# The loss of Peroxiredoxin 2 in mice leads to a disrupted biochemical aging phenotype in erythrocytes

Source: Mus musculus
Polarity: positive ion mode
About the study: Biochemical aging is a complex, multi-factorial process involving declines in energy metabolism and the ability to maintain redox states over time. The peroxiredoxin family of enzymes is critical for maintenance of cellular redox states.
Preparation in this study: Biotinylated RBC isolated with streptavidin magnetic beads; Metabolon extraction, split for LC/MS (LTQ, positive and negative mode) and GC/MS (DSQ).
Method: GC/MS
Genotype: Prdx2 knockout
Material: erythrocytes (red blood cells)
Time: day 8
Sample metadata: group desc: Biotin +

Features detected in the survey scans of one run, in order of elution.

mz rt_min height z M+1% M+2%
171.1 5.42 2.2e5 - - -
149.1 5.42 2.0e5 - - -
208.1 5.42 2.0e5 - - -
100.1 5.42 1.6e5 - - -
247.3 5.42 1.4e5 - - -
205.2 5.42 1.4e5 - - -
262.3 5.42 1.3e5 - - -
173.0 5.42 1.3e5 - - -
59.1 5.42 1.3e5 - - -
145.5 5.42 1.2e5 - - -
224.4 5.42 1.2e5 - - -
244.4 5.42 1.1e5 - - -
116.2 5.42 9.0e4 - - -
168.1 5.42 8.9e4 1 21 -
193.1 5.42 7.9e4 - - -
102.0 5.42 7.7e4 - - -
190.6 5.42 7.7e4 - - -
103.0 5.42 6.5e4 - - -
129.3 5.42 6.3e4 - - -
252.3 5.42 6.3e4 - - -
101.2 5.42 6.2e4 - - -
251.7 5.42 5.7e4 - - -
131.1 5.42 2.2e5 - - -
232.1 5.42 2.0e5 1 22 -
133.1 5.42 1.9e5 1 14 -
130.0 5.42 1.7e5 - - -
189.2 5.42 1.7e5 - - -
132.0 5.42 1.4e5 - - -
191.1 5.42 1.3e5 - - -
209.1 5.42 1.1e5 - - -
115.1 5.42 9.4e4 - - -
204.4 5.42 9.0e4 - - -
174.3 5.42 8.4e4 - - -
119.9 5.42 7.2e4 - - -
246.6 5.42 6.6e4 - - -
159.3 5.43 8.3e4 - - -
158.2 5.43 6.2e4 - - -
115.7 5.44 7.1e4 - - -
127.2 5.44 1.3e5 - - -
83.4 5.44 9.3e4 - - -
112.0 5.45 1.1e5 - - -
57.1 5.45 7.9e4 - - -
68.2 5.45 7.7e4 - - -
98.1 5.45 1.8e5 - - -
112.3 5.45 1.1e5 - - -
96.2 5.45 9.3e4 - - -
190.3 5.45 7.1e4 - - -
78.3 5.45 5.7e4 - - -
55.1 5.46 1.3e5 - - -
193.1 5.46 7.7e4 - - -
86.2 5.46 9.5e4 - - -
95.8 5.46 6.0e4 - - -
82.2 5.46 1.1e5 - - -
125.2 5.46 1.0e5 - - -
149.1 5.46 8.1e4 - - -
205.5 5.46 6.9e4 - - -
209.4 5.46 6.8e4 - - -
189.3 5.47 6.0e4 - - -
208.9 5.47 7.1e4 - - -
120.1 5.47 7.0e4 - - -
211.0 5.48 8.9e4 - - -
281.1 5.49 1.5e5 1 30 26
58.1 5.49 1.1e5 - - -
66.2 5.49 5.9e4 - - -
144.8 5.50 6.2e4 - - -
128.0 5.50 5.8e4 - - -
102.2 5.53 7.7e4 - - -
67.3 5.53 6.4e4 - - -
130.1 5.53 6.6e4 - - -
206.5 5.54 1.7e5 - - -
392.2 5.54 7.0e4 - - -
282.1 5.55 7.2e4 - - -
248.4 5.56 1.0e5 - - -
120.1 5.56 8.4e4 - - -
78.1 5.56 6.7e4 - - -
205.2 5.56 2.3e5 - - -
336.2 5.56 1.9e5 - - -
148.1 5.56 1.8e5 - - -
208.1 5.56 1.8e5 - - -
69.0 5.56 1.5e5 - - -
131.0 5.56 1.4e5 - - -
133.0 5.56 1.3e5 - - -
187.9 5.56 1.3e5 - - -
219.1 5.56 1.1e5 - - -
189.3 5.56 1.1e5 - - -
174.1 5.56 7.1e4 - - -
190.4 5.56 6.7e4 - - -
251.9 5.56 6.4e4 - - -
340.1 5.56 6.0e4 1 34 -
99.2 5.56 5.9e4 - - -
145.0 5.56 5.8e4 - - -
188.3 5.56 2.7e5 - - -
219.7 5.56 1.7e5 - - -
100.1 5.56 1.7e5 - - -
191.1 5.56 1.6e5 - - -
209.1 5.56 1.3e5 1 25 -
59.1 5.56 1.2e5 - - -
168.2 5.56 1.2e5 - - -
216.2 5.56 1.0e5 - - -
252.2 5.56 8.1e4 - - -
151.0 5.56 7.5e4 - - -
70.9 5.56 6.6e4 - - -
117.1 5.56 5.7e4 - - -
167.9 5.57 8.5e4 - - -
172.1 5.57 7.1e4 - - -
208.8 5.58 6.5e4 - - -
119.9 5.59 7.0e4 - - -
56.2 5.62 6.2e4 - - -
198.2 5.62 2.0e5 1 14 8
131.1 5.63 2.6e5 - - -
243.1 5.63 2.5e5 - - -
266.0 5.63 2.5e5 1 20 22
177.2 5.63 2.3e5 - - -
100.1 5.63 2.1e5 - - -
150.1 5.63 1.7e5 - - -
152.1 5.63 1.6e5 - - -
58.1 5.63 1.5e5 - - -
158.1 5.63 1.3e5 1 15 18
132.1 5.63 1.1e5 - - -
189.2 5.63 1.1e5 - - -
316.2 5.63 9.3e4 - - -
66.1 5.63 8.7e4 - - -
224.1 5.63 7.5e4 - - -
133.0 5.63 2.7e5 - - -
242.0 5.63 2.6e5 - - -
193.1 5.63 2.3e5 - - -
145.4 5.63 2.0e5 - - -
104.0 5.63 2.0e5 - - -
59.1 5.63 1.6e5 - - -
191.1 5.63 1.6e5 - - -
102.4 5.63 1.5e5 - - -
116.9 5.63 1.1e5 - - -
178.1 5.63 9.7e4 - - -
144.3 5.63 9.6e4 - - -
168.1 5.63 9.5e4 - - -
130.3 5.63 9.2e4 - - -
262.2 5.63 9.2e4 - - -
244.1 5.63 8.7e4 - - -
265.1 5.63 8.2e4 - - -
70.0 5.63 7.8e4 - - -
173.1 5.63 7.7e4 - - -
135.1 5.63 7.2e4 - - -
180.1 5.63 7.1e4 - - -
115.1 5.63 6.0e4 - - -
228.0 5.63 6.0e4 - - -
76.1 5.64 1.5e5 - - -
266.5 5.64 1.1e5 - - -
120.2 5.64 7.3e4 - - -
119.1 5.64 7.2e4 - - -
134.1 5.64 5.8e4 - - -
281.2 5.64 2.6e5 1 22 19
206.4 5.65 1.4e5 - - -
170.2 5.68 6.1e4 - - -
130.7 5.68 7.6e4 - - -
120.1 5.68 7.2e4 - - -
97.2 5.68 5.7e4 - - -
56.1 5.69 1.1e5 - - -
99.3 5.69 1.0e5 - - -
392.1 5.69 6.8e4 - - -
71.1 5.70 8.1e4 - - -
193.1 5.70 7.5e4 - - -
55.2 5.70 7.1e4 - - -
205.3 5.71 5.9e4 - - -
86.2 5.71 9.7e4 - - -
96.0 5.71 9.3e4 - - -
191.7 5.73 9.9e4 - - -
206.1 5.73 7.5e4 - - -
119.9 5.73 6.5e4 - - -
145.6 5.73 6.4e4 - - -
202.1 5.74 1.5e5 - - -
174.3 5.74 1.1e5 - - -
131.1 5.75 6.8e4 - - -
132.1 5.75 6.6e4 - - -
120.0 5.75 1.1e5 - - -
84.1 5.75 6.3e4 - - -
71.3 5.76 7.2e4 - - -
193.1 5.76 6.5e4 - - -
208.1 5.77 1.7e5 - - -
100.0 5.77 6.9e4 - - -
280.7 5.78 7.6e4 - - -
209.2 5.78 1.1e5 - - -
146.1 5.78 7.1e4 - - -
149.2 5.79 8.3e4 - - -
282.2 5.79 7.2e4 - - -
96.2 5.79 1.2e5 1 7 -
133.1 5.79 1.2e5 - - -
255.2 5.79 1.2e5 - - -
103.1 5.79 8.3e4 - - -
206.3 5.80 9.7e4 - - -
146.7 5.80 2.2e5 - - -
175.2 5.81 1.3e5 1 19 -
253.2 5.81 6.7e4 - - -
56.2 5.82 6.4e4 - - -
74.1 5.82 1.7e5 - - -
282.3 5.83 6.5e4 - - -
191.0 5.83 1.3e5 - - -
120.1 5.83 6.2e4 - - -
206.6 5.85 1.3e5 - - -
146.0 5.85 1.1e5 - - -
221.2 5.85 6.5e4 - - -
